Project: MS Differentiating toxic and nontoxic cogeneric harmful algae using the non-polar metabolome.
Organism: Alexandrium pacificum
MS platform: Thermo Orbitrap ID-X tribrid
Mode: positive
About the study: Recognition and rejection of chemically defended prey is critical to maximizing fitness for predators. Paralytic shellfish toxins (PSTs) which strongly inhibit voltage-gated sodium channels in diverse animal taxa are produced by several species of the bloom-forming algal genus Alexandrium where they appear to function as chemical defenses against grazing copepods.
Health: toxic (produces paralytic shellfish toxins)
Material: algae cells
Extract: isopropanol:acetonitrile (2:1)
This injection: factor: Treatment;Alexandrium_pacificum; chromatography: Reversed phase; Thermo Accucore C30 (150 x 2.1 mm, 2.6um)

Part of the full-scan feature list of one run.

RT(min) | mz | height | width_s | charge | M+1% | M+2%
5.19 | 606.546 | 1.1e6 | 10 | - | - | -
5.19 | 693.578 | 9.3e5 | 4 | 1 | 41 | 12
5.19 | 789.543 | 5.6e5 | 5 | 1 | 63 | -
5.19 | 583.470 | 5.5e5 | 7 | 1 | 41 | -
5.20 | 761.677 | 3.5e6 | 6 | 1 | 49 | 14
5.20 | 642.513 | 7.3e5 | 7 | - | - | -
5.20 | 812.619 | 5.2e5 | 4 | 1 | 62 | -
5.20 | 729.618 | 7.5e5 | 5 | 1 | 52 | -
5.20 | 743.633 | 5.5e5 | 5 | 1 | 41 | -
5.21 | 652.599 | 8.1e5 | 6 | 1 | 46 | 10
5.21 | 952.702 | 7.3e5 | 4 | 1 | 60 | 18
5.21 | 687.571 | 5.7e5 | 4 | 1 | 46 | -
5.21 | 694.646 | 4.7e5 | 5 | 1 | 54 | -
5.21 | 991.663 | 4.7e5 | 4 | 1 | 59 | 26
5.22 | 1056.786 | 2.1e6 | 5 | 1 | 80 | 31
5.22 | 741.575 | 1.4e6 | 4 | 1 | 49 | 16
5.22 | 1070.802 | 1.3e6 | 5 | 1 | 82 | 42
5.22 | 629.523 | 9.5e5 | 6 | 1 | 43 | 9
5.22 | 882.624 | 6.4e5 | 6 | 1 | 63 | -
5.22 | 910.656 | 4.7e5 | 5 | 1 | 57 | 25
5.23 | 1014.739 | 1.6e6 | 5 | 1 | 69 | 27
5.24 | 986.708 | 2.1e6 | 6 | 1 | 73 | 23
5.24 | 638.656 | 1.8e6 | 5 | 1 | 46 | -
5.24 | 607.541 | 1.2e6 | 6 | - | - | -
5.25 | 624.640 | 2.3e6 | 5 | 1 | 40 | 7
5.25 | 582.593 | 1.0e6 | 5 | 1 | 41 | -
5.25 | 566.514 | 8.1e5 | 4 | 1 | 36 | -
5.25 | 794.591 | 5.0e5 | 5 | 1 | 54 | -
5.25 | 1038.739 | 4.9e5 | 5 | 1 | 67 | 31
5.25 | 521.456 | 4.9e5 | 4 | 1 | 30 | -
5.25 | 1068.669 | 4.8e5 | 5 | 1 | 55 | 22
5.26 | 636.556 | 3.0e6 | 5 | 1 | 43 | 9
5.26 | 537.535 | 3.0e6 | 4 | 1 | 37 | 7
5.26 | 590.514 | 2.9e6 | 11 | 1 | 39 | 7
5.26 | 655.539 | 2.0e6 | 7 | 1 | 45 | 10
5.26 | 567.438 | 6.9e5 | 10 | 1 | 36 | -
5.26 | 538.483 | 6.7e5 | 3 | 1 | 39 | -
5.26 | 1080.786 | 6.5e5 | 5 | 1 | 68 | 32
5.26 | 1199.016 | 6.2e5 | 4 | 1 | 81 | 37
5.27 | 591.498 | 3.5e6 | 4 | 1 | 42 | 7
5.27 | 573.488 | 2.7e6 | 4 | 1 | 41 | 10
5.27 | 562.483 | 2.3e6 | 4 | 1 | 35 | 6
5.27 | 678.614 | 2.0e6 | 7 | 1 | 43 | 10
5.27 | 1010.708 | 1.1e6 | 4 | 1 | 54 | 30
5.27 | 966.682 | 9.4e5 | 24 | 1 | 61 | 28
5.27 | 578.514 | 7.2e5 | 12 | 1 | 54 | -
5.27 | 313.274 | 6.3e5 | 6 | 1 | 26 | -
5.28 | 629.454 | 8.7e5 | 5 | 1 | 37 | -
5.28 | 681.468 | 8.3e5 | 5 | 1 | 39 | -
5.28 | 874.677 | 5.4e5 | 4 | 1 | 57 | -
5.28 | 335.258 | 5.2e5 | 5 | 1 | 34 | -
5.28 | 257.190 | 5.2e5 | 4 | - | - | -
5.29 | 624.556 | 1.6e6 | 4 | 1 | 37 | 10
5.29 | 799.605 | 6.3e5 | 4 | - | - | -
5.30 | 720.662 | 1.3e6 | 8 | 1 | 40 | 20
5.30 | 950.687 | 7.5e5 | 10 | - | - | -
5.30 | 734.677 | 5.9e5 | 7 | 1 | 44 | 15
5.31 | 659.572 | 2.3e6 | 4 | 1 | 41 | 11
5.31 | 891.527 | 1.6e6 | 5 | 1 | 74 | 23
5.31 | 908.530 | 1.2e6 | 5 | - | - | -
5.31 | 746.677 | 9.2e5 | 6 | 1 | 47 | -
5.31 | 1229.987 | 8.9e5 | 3 | 1 | 77 | 37
5.31 | 1010.658 | 8.2e5 | 4 | 1 | 69 | -
5.31 | 931.520 | 7.5e5 | 4 | 1 | 67 | 17
5.31 | 912.539 | 6.5e5 | 4 | 1 | 34 | -
5.32 | 639.496 | 1.8e6 | 4 | 1 | 42 | 11
5.32 | 996.643 | 1.6e6 | 4 | 1 | 78 | 30
5.32 | 1088.834 | 1.3e6 | 4 | 1 | 81 | 35
5.32 | 704.630 | 1.2e6 | 5 | 1 | 45 | 15
5.32 | 681.554 | 1.0e6 | 6 | 1 | 43 | 14
5.32 | 732.578 | 4.8e5 | 6 | 1 | 48 | -
5.34 | 662.572 | 5.7e5 | 4 | 1 | 47 | -
5.34 | 882.624 | 5.5e5 | 6 | 1 | 65 | 19
5.34 | 952.702 | 5.2e5 | 4 | 1 | 72 | 28
5.34 | 966.718 | 5.2e5 | 4 | 1 | 75 | -
5.35 | 840.573 | 6.6e5 | 5 | 1 | 51 | -
5.36 | 788.619 | 6.9e5 | 3 | 1 | 52 | -
5.36 | 765.543 | 6.1e5 | 4 | 1 | 48 | -
5.36 | 614.627 | 5.9e5 | 3 | - | - | -
5.36 | 646.577 | 5.3e5 | 7 | 1 | 56 | -
5.37 | 632.561 | 1.3e6 | 6 | 1 | 46 | 10
5.37 | 564.535 | 6.5e5 | 5 | 1 | 36 | -
5.38 | 289.216 | 2.8e6 | 5 | 1 | 24 | -
5.38 | 719.593 | 2.1e6 | 5 | 1 | 49 | 12
5.38 | 613.624 | 1.9e6 | 6 | 1 | 48 | 10
5.38 | 627.640 | 9.2e5 | 4 | 1 | 40 | -
5.38 | 548.501 | 6.1e5 | 5 | 1 | 45 | -
5.38 | 952.724 | 5.8e5 | 6 | 1 | 63 | 25
5.39 | 948.671 | 1.1e6 | 8 | 1 | 55 | -
5.39 | 685.551 | 1.0e6 | 3 | 1 | 53 | -
5.39 | 924.693 | 9.9e5 | 5 | 1 | 79 | -
5.39 | 1189.008 | 8.5e5 | 3 | 1 | 59 | 32
5.39 | 173.448 | 4.7e5 | 9 | - | - | -
5.40 | 679.470 | 1.6e6 | 7 | - | - | -
5.40 | 735.661 | 1.1e6 | 5 | 1 | 54 | 18
5.41 | 623.503 | 3.1e6 | 5 | 1 | 51 | 11
5.41 | 1299.047 | 2.2e6 | 4 | 1 | 80 | 41
5.41 | 962.708 | 8.2e5 | 6 | 1 | 68 | -
5.41 | 385.274 | 7.4e5 | 7 | - | - | -
5.41 | 311.237 | 6.8e5 | 6 | - | - | -
5.41 | 950.687 | 6.8e5 | 8 | 1 | 84 | 29
5.41 | 735.734 | 6.2e5 | 8 | 1 | 58 | -
5.41 | 918.682 | 5.3e5 | 8 | 1 | 53 | 26
5.41 | 173.449 | 5.3e5 | 4 | - | - | -
5.42 | 731.484 | 7.6e5 | 6 | 1 | 48 | -
5.42 | 742.635 | 5.9e5 | 4 | 1 | 46 | -
5.42 | 702.547 | 5.4e5 | 6 | 1 | 60 | -
5.42 | 728.619 | 4.8e5 | 7 | 1 | 53 | 35
5.43 | 992.698 | 8.2e5 | 8 | - | - | -
5.43 | 632.525 | 1.3e6 | 5 | 1 | 61 | 15
5.43 | 968.698 | 1.0e6 | 9 | 1 | 73 | 19
5.43 | 680.473 | 7.1e5 | 7 | - | - | -
5.43 | 936.693 | 6.5e5 | 7 | - | - | -
5.43 | 860.661 | 5.5e5 | 6 | 1 | 69 | -
5.44 | 774.609 | 2.5e6 | 5 | 1 | 51 | 10
5.44 | 782.593 | 1.7e6 | 4 | 1 | 58 | 15
5.44 | 693.614 | 1.6e6 | 6 | 1 | 47 | 13
5.44 | 756.577 | 5.3e5 | 4 | 1 | 44 | -
5.44 | 779.565 | 4.7e5 | 6 | - | - | -
5.45 | 1330.018 | 3.1e6 | 4 | 1 | 91 | 44
5.45 | 667.530 | 2.1e6 | 5 | 1 | 63 | 14
5.45 | 452.483 | 8.7e5 | 6 | - | - | -
5.45 | 1325.063 | 8.6e5 | 3 | 1 | 85 | 36
5.45 | 852.671 | 7.6e5 | 5 | 1 | 48 | 27
5.45 | 993.701 | 6.2e5 | 9 | - | - | -
5.45 | 866.687 | 6.0e5 | 4 | 1 | 58 | -
5.46 | 649.519 | 1.1e6 | 6 | 1 | 35 | -
5.46 | 923.553 | 6.8e5 | 4 | 1 | 71 | 28
5.47 | 339.289 | 1.8e6 | 5 | 1 | 21 | -
5.47 | 1356.034 | 1.7e6 | 5 | 1 | 89 | 50
5.47 | 705.486 | 8.5e5 | 6 | 1 | 52 | -
5.47 | 711.567 | 7.6e5 | 5 | 1 | 59 | -
5.49 | 886.677 | 1.4e6 | 5 | 1 | 55 | 20
5.49 | 757.499 | 5.9e5 | 6 | 1 | 49 | -
5.50 | 1012.724 | 2.3e6 | 4 | 1 | 71 | 27
5.50 | 1082.802 | 2.1e6 | 4 | 1 | 76 | 28
5.50 | 1040.755 | 1.4e6 | 4 | 1 | 61 | 23
5.50 | 956.755 | 1.3e6 | 5 | 1 | 75 | 22
5.50 | 719.630 | 1.1e6 | 5 | 1 | 60 | -
5.51 | 838.634 | 3.4e6 | 5 | 1 | 62 | 18
5.51 | 610.483 | 1.2e6 | 6 | 1 | 49 | 11
5.51 | 970.771 | 9.3e5 | 4 | 1 | 59 | 24
5.51 | 593.456 | 9.1e5 | 5 | 1 | 43 | 12
5.51 | 914.708 | 8.1e5 | 5 | 1 | 63 | -
5.52 | 815.559 | 3.1e6 | 5 | 1 | 54 | 20
5.52 | 1096.817 | 1.3e6 | 4 | 1 | 69 | 35
5.53 | 910.677 | 4.7e5 | 7 | 1 | 61 | -
5.54 | 980.755 | 5.3e5 | 5 | 1 | 65 | 28
5.54 | 792.575 | 9.3e5 | 6 | 1 | 56 | -
5.58 | 733.609 | 2.0e6 | 6 | 1 | 47 | -
5.58 | 840.573 | 5.3e5 | 6 | 1 | 53 | 15
5.60 | 413.266 | 7.5e5 | 9 | - | - | -
5.61 | 563.465 | 3.8e6 | 4 | 1 | 35 | 5
5.61 | 1103.940 | 3.4e6 | 4 | 1 | 67 | 29
5.61 | 523.472 | 5.8e5 | 4 | - | - | -
5.62 | 808.608 | 4.8e5 | 10 | 1 | 45 | -
5.63 | 558.509 | 1.4e6 | 4 | 1 | 37 | -
5.64 | 583.633 | 2.0e6 | 3 | - | - | -
5.65 | 1129.955 | 2.4e6 | 4 | 1 | 72 | 29
5.65 | 526.567 | 1.8e6 | 8 | 1 | 49 | -
5.66 | 549.488 | 1.3e6 | 4 | 1 | 38 | -
5.67 | 1049.004 | 6.9e5 | 4 | - | - | -
5.67 | 1048.000 | 6.4e5 | 6 | - | - | -
5.67 | 173.448 | 4.7e5 | 9 | - | - | -
5.68 | 1155.971 | 3.5e6 | 4 | 1 | 88 | 33
5.69 | 1069.982 | 6.8e5 | 6 | 1 | 68 | 29
5.69 | 682.562 | 5.3e5 | 5 | 1 | 41 | -
5.70 | 832.606 | 3.5e6 | 5 | 1 | 52 | 16
5.70 | 962.011 | 2.1e6 | 6 | 1 | 67 | 30
5.70 | 715.527 | 1.7e6 | 5 | 1 | 54 | 15
5.70 | 994.713 | 1.3e6 | 8 | 1 | 55 | 16
5.70 | 503.491 | 8.4e5 | 8 | - | - | -
5.70 | 738.603 | 8.2e5 | 5 | 1 | 44 | -
5.70 | 749.677 | 7.9e5 | 5 | 1 | 41 | 19
5.70 | 920.697 | 7.3e5 | 7 | 1 | 68 | -
5.71 | 634.541 | 3.0e6 | 5 | 1 | 44 | 7
5.71 | 507.525 | 2.7e6 | 5 | 1 | 38 | 10
5.71 | 594.630 | 1.5e6 | 4 | 1 | 42 | -
5.71 | 693.614 | 1.3e6 | 5 | 1 | 39 | 15
5.71 | 871.786 | 9.4e5 | 7 | 1 | 62 | 24
5.71 | 639.496 | 8.8e5 | 4 | 1 | 51 | -
5.71 | 968.697 | 6.7e5 | 7 | - | - | -
5.71 | 554.598 | 5.8e5 | 7 | 1 | 58 | -
5.71 | 665.533 | 5.1e5 | 3 | 1 | 36 | -
5.71 | 525.547 | 5.1e5 | 8 | - | - | -
5.71 | 938.708 | 5.0e5 | 15 | - | - | -
5.72 | 988.724 | 3.0e6 | 5 | 1 | 59 | 20
5.72 | 665.512 | 2.2e6 | 4 | 1 | 48 | 10
5.72 | 1017.758 | 1.3e6 | 5 | 1 | 41 | -
5.72 | 608.645 | 1.2e6 | 3 | 1 | 32 | -
5.72 | 719.630 | 6.4e5 | 4 | 1 | 60 | -
5.72 | 729.576 | 6.0e5 | 4 | 1 | 62 | -
5.72 | 950.687 | 5.2e5 | 8 | 1 | 63 | -
5.72 | 758.593 | 4.6e5 | 4 | 1 | 47 | -
5.73 | 1058.802 | 3.1e6 | 5 | 1 | 71 | 29
5.73 | 1072.817 | 1.9e6 | 5 | 1 | 84 | 27
5.73 | 688.588 | 7.9e5 | 5 | 1 | 49 | 12
5.73 | 643.530 | 5.1e5 | 5 | 1 | 46 | -
5.74 | 849.517 | 4.9e5 | 4 | 1 | 77 | -
5.75 | 778.667 | 2.7e6 | 4 | 1 | 48 | 15
